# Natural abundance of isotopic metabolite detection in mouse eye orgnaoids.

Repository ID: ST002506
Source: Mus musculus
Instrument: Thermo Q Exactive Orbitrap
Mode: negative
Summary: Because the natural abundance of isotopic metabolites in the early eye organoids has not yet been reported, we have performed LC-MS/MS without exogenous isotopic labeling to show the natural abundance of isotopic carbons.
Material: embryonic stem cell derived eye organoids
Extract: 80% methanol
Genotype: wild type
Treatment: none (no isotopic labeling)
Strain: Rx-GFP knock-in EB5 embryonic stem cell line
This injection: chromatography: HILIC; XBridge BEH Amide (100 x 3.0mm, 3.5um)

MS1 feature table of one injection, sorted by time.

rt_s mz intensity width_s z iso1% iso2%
640 236.0151 1.3e6 15 - - -
640 678.0614 1.1e6 16 1 17 7
640 131.0463 1.1e6 10 - - -
643 92.0351 1.6e7 10 - - -
644 105.0381 8.8e6 11 - - -
644 141.0112 1.7e6 18 - - -
648 89.0249 1.2e8 20 - - -
648 92.0350 1.1e7 10 - - -
648 74.0248 2.3e6 19 - - -
648 180.0667 2.2e6 6 - - -
651 116.0716 2.0e7 150 - - -
651 88.0409 8.5e6 5 - - -
651 141.0112 2.1e6 41 - - -
651 134.0473 1.7e6 15 - - -
651 731.0162 1.1e6 36 - - -
651 140.9725 9.8e5 15 - - -
653 214.0486 2.8e6 18 1 5 -
657 154.0622 1.2e7 45 1 6 -
657 551.0313 1.0e7 37 1 16 -
657 633.0382 5.5e6 37 1 18 6
657 236.0651 3.2e6 32 - - -
657 649.0117 1.5e6 37 1 22 -
659 88.0409 8.8e6 16 - - -
661 715.0427 3.7e6 37 - - -
661 797.0472 1.5e6 36 1 24 10
662 92.0351 1.4e7 19 - - -
662 90.0283 3.4e6 10 - - -
664 96.9609 1.2e6 5 - - -
670 88.0409 7.6e6 6 - - -
672 180.0666 1.0e6 18 - - -
674 96.9610 5.3e7 6 - - -
675 179.0561 4.6e6 29 1 6 -
675 528.9568 2.3e6 21 1 14 -
675 610.9637 1.6e6 21 1 16 -
677 96.9610 6.8e7 11 - - -
677 200.9451 2.3e7 16 1 2 3
677 282.9481 1.4e7 18 1 4 3
677 92.0351 1.4e7 6 - - -
677 88.0409 8.7e6 6 - - -
677 364.9515 6.7e6 18 1 7 4
677 239.0771 3.9e6 29 1 9 2
677 260.8730 3.9e6 11 - - -
677 446.9544 3.7e6 19 1 10 -
677 98.9568 3.0e6 15 - - -
677 238.8912 2.2e6 11 - - -
677 424.8795 2.0e6 11 1 7 11
677 506.8824 1.4e6 13 1 11 10
677 298.9220 1.3e6 18 - - -
677 216.9094 1.3e6 11 - - -
677 692.9680 1.2e6 21 1 24 -
677 588.8864 1.0e6 15 - - -
678 89.0249 1.1e8 34 1 3 -
678 178.9632 9.9e6 15 1 2 4
678 114.0560 7.6e6 207 - - -
678 342.8765 2.6e6 11 - - -
678 134.0473 1.8e6 34 - - -
678 380.9254 9.5e5 18 - - -
680 105.0381 1.0e7 129 - - -
680 88.0409 7.9e6 6 - - -
685 88.0409 8.0e6 8 - - -
686 90.0284 3.0e6 15 - - -
686 141.0215 1.6e6 19 - - -
690 96.9609 9.7e6 13 - - -
690 60.0171 2.3e6 13 - - -
696 91.0510 2.0e6 200 - - -
703 141.0112 2.0e6 47 - - -
704 485.0029 3.1e6 115 1 14 -
704 567.0074 2.8e6 126 - - -
706 88.0408 9.0e6 19 - - -
706 403.0003 3.6e6 118 1 12 8
706 320.9971 2.9e6 121 - - -
706 649.0117 1.9e6 102 1 17 10
706 134.0473 1.8e6 95 - - -
706 731.0159 1.3e6 107 1 19 -
706 61.0179 1.3e6 396 - - -
706 140.9715 1.1e6 21 - - -
711 89.0248 9.3e7 11 1 3 -
712 112.0516 6.7e6 669 - - -
714 141.0114 2.1e6 23 - - -
716 89.0249 8.9e7 6 - - -
716 88.0409 8.7e6 18 - - -
720 60.0170 2.3e6 36 - - -
727 92.0350 1.1e7 10 - - -
728 141.0612 1.0e6 11 - - -
738 92.0351 1.0e7 10 - - -
738 141.0112 2.1e6 26 - - -
740 60.0171 2.1e6 6 - - -
740 143.0210 1.9e6 257 - - -
749 88.0408 6.2e6 5 - - -
749 60.0170 2.3e6 18 - - -
753 89.0249 7.1e7 8 - - -
753 92.0351 9.9e6 15 - - -
753 88.0409 7.5e6 32 - - -
753 141.0115 1.9e6 35 - - -
753 141.0612 9.5e5 13 - - -
758 89.0249 7.5e7 18 1 3 -
759 60.0171 2.2e6 10 - - -
761 141.0629 1.1e6 13 - - -
762 89.0248 6.7e7 5 1 4 -
762 92.0351 9.6e6 23 - - -
764 140.9715 1.0e6 19 1 7 -
770 141.0113 1.9e6 23 - - -
775 89.0249 6.4e7 11 - - -
778 141.0243 1.0e6 220 - - -
780 141.0113 1.9e6 47 - - -
785 89.0249 6.4e7 10 - - -
785 105.0381 6.8e6 13 - - -
790 88.0409 6.8e6 73 - - -
791 141.0120 1.4e6 6 - - -
796 134.0473 1.3e6 27 - - -
796 140.9717 1.1e6 42 - - -
803 60.0170 2.3e6 27 - - -
803 305.0681 1.2e6 13 2 24 -
803 141.0611 1.0e6 37 - - -
809 141.0226 2.3e6 255 - - -
809 60.0171 2.1e6 10 - - -
817 427.0189 2.2e6 105 1 12 -
817 492.9902 1.6e6 102 - - -
817 140.9722 9.5e5 5 - - -
819 739.0032 2.1e6 97 - - -
819 141.0115 1.9e6 39 - - -
820 89.0249 5.8e7 10 - - -
820 92.0351 7.9e6 8 - - -
824 410.9876 1.2e6 105 - - -
825 181.0094 1.8e6 128 - - -
827 99.0073 1.8e6 164 - - -
827 143.0235 1.1e6 255 1 11 -
835 105.0381 6.2e6 15 - - -
838 60.0173 2.2e6 10 - - -
841 141.0169 3.1e8 257 1 4 -
841 305.0230 4.5e7 176 1 9 2
841 223.0199 3.8e7 252 1 6 1
841 387.0263 3.5e7 168 1 10 4
841 469.0292 2.1e7 97 1 13 4
841 551.0311 1.6e7 95 1 15 5
841 633.0379 8.5e6 94 1 18 7
841 715.0424 5.2e6 68 1 22 -
841 345.0157 2.8e6 136 1 10 -
841 656.9988 2.7e6 84 - - -
841 574.9945 2.3e6 100 1 16 -
841 797.0468 1.8e6 95 1 24 -
841 821.0077 1.5e6 71 - - -
841 509.0214 1.4e6 100 1 17 -
843 92.0350 6.1e6 10 - - -
843 141.0117 2.0e6 37 - - -
849 141.0117 2.1e6 32 - - -
849 140.9725 9.6e5 18 - - -
854 263.0123 2.3e6 153 - - -
858 60.0170 2.1e6 72 - - -
861 92.0350 8.5e6 8 - - -
861 105.0381 7.7e6 24 1 5 -
861 119.0169 1.6e6 15 1 4 -
862 154.0622 3.8e6 51 1 5 -
862 172.9579 9.6e5 11 - - -
866 251.9615 1.3e6 16 2 19 -
869 88.0409 6.9e6 8 - - -
871 105.0381 9.0e6 13 - - -
871 91.0510 2.0e6 20 - - -
879 89.0249 7.8e7 23 - - -
882 92.0350 1.2e7 8 - - -
882 88.0409 7.6e6 7 - - -
882 131.0906 1.6e6 23 - - -
884 89.0249 8.6e7 13 - - -
885 88.0409 8.4e6 7 - - -
885 242.0797 3.0e6 78 - - -
885 168.0431 1.8e6 71 - - -
885 61.0179 1.2e6 8 - - -
889 92.0350 1.0e7 10 - - -
890 92.0350 1.0e7 5 - - -
897 89.0249 7.9e7 10 - - -
897 76.0397 1.0e6 84 - - -
904 89.0248 9.0e7 17 - - -
904 92.0350 1.1e7 12 - - -
904 88.0409 8.6e6 25 - - -
907 88.0408 8.1e6 13 - - -
907 91.0510 2.1e6 46 - - -
907 131.0906 1.6e6 35 - - -
907 134.0472 1.5e6 215 1 6 -
917 60.0170 1.4e6 8 - - -
923 89.0248 8.2e7 22 1 0 -
930 92.0350 1.1e7 8 - - -
935 105.0381 1.0e7 30 - - -
935 88.0409 9.2e6 35 - - -
935 91.0510 2.1e6 20 - - -
935 60.0170 1.9e6 27 - - -
937 89.0249 8.6e7 13 1 0 -
948 89.0248 9.2e7 10 - - -
948 60.0170 1.8e6 10 - - -
950 105.0381 9.2e6 8 - - -
957 90.0283 2.9e6 10 - - -
958 60.0170 1.7e6 21 - - -
960 88.0409 7.8e6 8 1 5 -
963 88.0409 8.2e6 10 1 5 -
963 91.0510 2.0e6 18 - - -
968 105.0381 9.9e6 26 - - -
972 92.0350 1.3e7 21 - - -
977 88.0409 8.4e6 28 - - -
980 92.0350 1.2e7 8 - - -
983 60.0171 1.5e6 7 - - -
986 105.0381 9.5e6 15 - - -
990 92.0351 1.1e7 10 - - -
995 91.0510 2.1e6 25 - - -
996 105.0381 1.0e7 8 - - -
996 61.0179 1.1e6 31 - - -
1003 92.0350 1.2e7 8 - - -
1005 91.0510 2.0e6 20 - - -
1005 61.0201 9.4e5 23 - - -
1006 89.0248 1.0e8 7 1 3 -
1006 105.0381 9.2e6 16 - - -
1008 88.0409 8.6e6 8 1 5 -
1010 131.0825 2.4e6 18 - - -
1011 89.0248 9.3e7 10 - - -
1014 173.1043 2.4e7 26 - - -
1014 92.0350 1.4e7 15 - - -
1014 131.0825 3.3e6 13 1 5 -
1014 131.0906 1.7e6 26 - - -
1014 255.1073 9.9e5 54 - - -
1019 92.0350 1.4e7 21 - - -
1021 89.0249 1.0e8 16 1 0 -
1021 130.0606 1.6e6 512 - - -
1023 90.0284 2.7e6 11 - - -
1023 131.0906 1.7e6 20 - - -
1024 173.1043 2.7e7 20 1 6 -
1026 60.0170 1.8e6 46 - - -
1029 105.0381 1.2e7 13 - - -
1029 88.0409 8.7e6 23 1 5 -
1029 91.0510 2.2e6 15 - - -
1029 60.0170 1.9e6 5 - - -
1029 61.0192 1.1e6 10 - - -
1031 145.0982 7.1e7 47 1 0 -
1031 146.1015 4.5e6 46 1 6 -
1031 131.0825 2.9e6 20 - - -
1031 227.1011 1.1e6 57 - - -
1036 105.0381 7.7e6 7 1 8 -
1036 60.0170 1.8e6 23 - - -
1039 92.0350 1.2e7 8 - - -
1045 89.0248 1.0e8 20 - - -
1045 105.0381 9.4e6 15 - - -
1045 88.0409 8.3e6 18 1 5 -
1045 131.0906 1.8e6 33 - - -
1049 92.0350 1.3e7 7 - - -
1050 91.0510 2.1e6 18 - - -
1052 89.0248 1.0e8 15 - - -
1054 60.0171 1.4e6 7 - - -
1057 105.0380 8.7e6 8 - - -
1062 92.0350 1.4e7 20 - - -
1064 89.0248 9.5e7 5 1 0 -
1064 91.0510 1.9e6 11 - - -
1070 91.0510 2.0e6 21 - - -
1078 88.0409 8.6e6 15 - - -
1083 90.0283 4.0e6 44 1 14 1
1086 92.0350 1.5e7 23 - - -
1088 90.0284 2.8e6 8 - - -
1090 131.0906 1.7e6 31 - - -
1091 91.0509 2.3e6 8 - - -
1098 90.0283 4.3e6 12 1 14 3
1103 61.0179 1.1e6 8 - - -
1105 89.0248 1.3e8 7 - - -
1106 89.0219 9.8e5 11 - - -
1111 92.0350 2.0e7 20 - - -
1111 105.0381 1.4e7 8 1 2 -
1111 88.0409 1.0e7 16 1 3 -
1113 76.0397 1.0e6 26 - - -
1114 61.0179 1.1e6 12 - - -
1116 105.0380 1.2e7 13 - - -
1116 91.0509 2.4e6 18 - - -
1116 130.0606 1.9e6 53 - - -
1118 89.0248 1.4e8 16 - - -
1118 131.0906 1.9e6 12 - - -
1119 61.0193 1.0e6 15 - - -
1126 92.0350 1.7e7 7 - - -
1126 88.0409 1.1e7 26 1 3 -
1126 60.0170 1.8e6 20 - - -
1126 61.0179 1.1e6 21 - - -
1126 89.0222 1.0e6 15 - - -
1128 131.0906 1.7e6 7 - - -
1131 89.0248 1.4e8 16 1 3 1
1131 60.0171 1.7e6 7 - - -
1133 130.0606 1.9e6 33 - - -
1142 74.0248 9.4e5 25 - - -
1144 91.0510 2.4e6 13 - - -
1149 89.0248 1.5e8 30 - - -
1149 92.0350 1.8e7 25 - - -
1157 91.0509 2.4e6 13 - - -
1159 92.0350 2.0e7 8 - - -
1159 90.0282 5.2e6 25 - - -
1160 105.0380 1.2e7 51 - - -
1160 88.0409 1.1e7 7 - - -
1167 91.0510 2.5e6 10 - - -
1167 74.0248 1.0e6 41 - - -
1169 131.0906 1.5e6 16 - - -
1170 89.0248 1.5e8 13 - - -
1174 60.0170 2.1e6 36 - - -
1175 61.0179 1.4e6 13 - - -
1177 91.0510 2.4e6 11 - - -
1179 60.0170 1.8e6 7 - - -
1180 61.0199 1.1e6 30 - - -
1182 89.0248 1.5e8 13 1 0 -
1182 105.0381 1.4e7 20 - - -
1187 92.0350 2.1e7 7 - - -
1188 91.0510 2.5e6 16 - - -
1190 92.0350 2.0e7 7 - - -
1190 60.0170 1.9e6 13 - - -
1195 172.9579 2.3e6 61 - - -
1195 60.0170 1.8e6 7 - - -
1201 88.0409 1.1e7 23 - - -
1203 89.0248 1.4e8 20 - - -
1203 130.0606 2.2e6 57 - - -
1203 76.0397 1.1e6 77 - - -
1205 88.0409 1.2e7 8 - - -
1205 60.0170 1.8e6 11 - - -
1205 61.0179 1.1e6 11 - - -
1208 61.0179 1.1e6 25 - - -
1211 92.0350 2.1e7 10 - - -
1211 130.0606 2.1e6 20 - - -
1213 60.0171 1.6e6 8 - - -
1215 89.0248 1.5e8 10 1 3 1
1215 105.0380 1.3e7 13 - - -
1215 76.0397 9.3e5 23 - - -
1218 89.0249 1.4e8 7 1 4 1
1221 88.0409 1.1e7 10 - - -
1226 89.0249 1.3e8 7 - - -
1228 88.0409 1.1e7 11 1 4 -
1228 60.0170 1.6e6 7 - - -
1231 88.0409 1.1e7 7 1 4 -
1231 91.0509 2.2e6 8 - - -
1239 61.0179 1.0e6 15 - - -
1244 89.0248 1.7e8 8 - - -
1247 60.0171 1.7e6 13 - - -
1251 92.0350 2.5e7 7 - - -
1251 105.0381 1.4e7 23 - - -
1251 88.0409 1.2e7 10 - - -
1251 91.0296 1.1e6 38 - - -
1254 88.0409 1.2e7 7 1 3 -
1255 92.0350 2.3e7 16 - - -
1255 91.0510 2.4e6 10 - - -
1255 130.0606 2.3e6 29 - - -
1257 61.0179 9.9e5 5 - - -
